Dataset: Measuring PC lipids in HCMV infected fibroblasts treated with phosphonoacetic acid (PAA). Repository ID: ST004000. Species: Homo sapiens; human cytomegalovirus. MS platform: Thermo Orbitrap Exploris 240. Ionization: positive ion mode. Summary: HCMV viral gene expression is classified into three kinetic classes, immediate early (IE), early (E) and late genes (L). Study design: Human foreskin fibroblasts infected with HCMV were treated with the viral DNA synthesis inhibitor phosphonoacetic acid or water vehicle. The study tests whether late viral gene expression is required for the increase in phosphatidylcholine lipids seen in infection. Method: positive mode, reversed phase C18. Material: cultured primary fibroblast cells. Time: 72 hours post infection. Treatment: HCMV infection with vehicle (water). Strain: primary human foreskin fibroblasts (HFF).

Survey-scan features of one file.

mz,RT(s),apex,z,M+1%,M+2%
252.2686,411,5.2e5,-,-,-
664.4909,411,4.2e5,-,-,-
702.5066,412,5.4e5,-,-,-
764.5330,412,5.4e5,-,-,-
876.4957,412,2.4e5,-,-,-
785.5133,413,5.3e5,-,-,-
701.5586,413,3.0e5,-,-,-
810.5260,414,7.8e5,-,-,-
888.4943,414,4.7e5,-,-,-
532.4696,414,3.9e5,-,-,-
997.5074,414,3.1e5,-,-,-
214.2167,414,1.7e5,-,-,-
766.5960,415,5.8e5,-,-,-
611.6086,415,4.0e5,-,-,-
999.2881,415,2.5e5,-,-,-
744.4939,416,8.2e5,1,37,-
933.5441,416,3.5e5,-,-,-
832.5072,416,3.5e5,-,-,-
751.5697,417,4.2e5,-,-,-
586.5039,417,2.7e5,-,-,-
811.5309,417,4.7e5,-,-,-
813.4983,417,2.2e5,-,-,-
692.5466,417,2.2e5,-,-,-
769.5580,418,6.5e5,-,-,-
779.5381,418,4.1e5,-,-,-
491.4569,418,3.3e5,-,-,-
831.5719,418,2.5e5,-,-,-
834.5248,419,3.8e5,-,-,-
832.2414,420,3.3e5,-,-,-
1194.8179,421,7.1e5,1,112,-
280.1623,421,4.1e5,-,-,-
760.2186,421,3.7e5,-,-,-
744.0465,423,7.9e5,-,-,-
558.4856,424,7.8e5,-,-,-
285.2981,425,6.7e5,-,-,-
1486.0826,425,5.4e5,-,-,-
833.6731,426,7.6e5,-,-,-
714.5431,426,7.1e5,-,-,-
777.5476,427,6.7e5,-,-,-
803.6098,429,8.3e5,-,-,-
710.5111,429,7.7e5,-,-,-
842.6268,431,5.9e5,-,-,-
466.3796,431,4.9e5,-,-,-
798.5301,432,7.0e5,-,-,-
835.5271,432,5.0e5,-,-,-
705.5623,432,4.8e5,-,-,-
788.6162,433,6.1e5,-,-,-
867.6581,434,7.6e5,-,-,-
1524.1002,434,6.0e5,1,109,-
820.5248,434,5.3e5,-,-,-
828.5153,434,4.2e5,-,-,-
1541.1347,435,7.8e5,1,59,-
804.4926,435,6.3e5,-,-,-
684.2024,435,4.8e5,-,-,-
834.5235,436,7.7e5,-,-,-
696.4940,436,7.6e5,-,-,-
1504.1330,436,7.0e5,1,49,-
765.5230,437,5.7e5,-,-,-
719.6058,437,3.7e5,-,-,-
846.5424,437,3.5e5,-,-,-
803.5418,438,6.9e5,-,-,-
526.2925,438,5.8e5,-,-,-
507.3867,438,3.2e5,-,-,-
685.2030,438,3.2e5,-,-,-
831.5696,439,8.1e5,-,-,-
1106.7560,439,8.0e5,1,49,-
904.5273,439,5.1e5,-,-,-
280.1624,439,4.3e5,-,-,-
429.3729,439,3.5e5,-,-,-
1129.7405,439,3.1e5,-,-,-
891.6797,439,5.8e5,-,-,-
752.5198,439,5.4e5,-,-,-
452.3640,440,6.3e5,-,-,-
759.2219,440,4.8e5,-,-,-
842.5812,440,2.9e5,-,-,-
692.5229,441,8.3e5,1,58,-
414.2694,441,8.0e5,-,-,-
862.5561,441,4.9e5,-,-,-
828.6222,441,3.2e5,-,-,-
558.4724,442,6.5e5,-,-,-
261.1483,442,3.9e5,-,-,-
822.5407,443,6.8e5,-,-,-
828.5756,443,6.0e5,-,-,-
436.3251,443,3.3e5,-,-,-
768.4914,444,7.7e5,-,-,-
577.4784,444,7.5e5,-,-,-
1154.7530,444,7.0e5,-,-,-
825.6483,444,6.2e5,-,-,-
528.3078,444,6.2e5,-,-,-
795.5707,445,7.2e5,-,-,-
366.3729,450,8.4e5,-,-,-
707.5771,451,7.8e5,-,-,-
704.5785,456,5.3e5,-,-,-
919.5464,457,7.5e5,-,-,-
814.5588,459,7.9e5,-,-,-
530.3237,461,5.8e5,-,-,-
692.5586,461,4.2e5,-,-,-
833.5860,462,6.5e5,-,-,-
610.1843,463,8.2e5,-,-,-
1462.1214,463,8.1e5,1,105,-
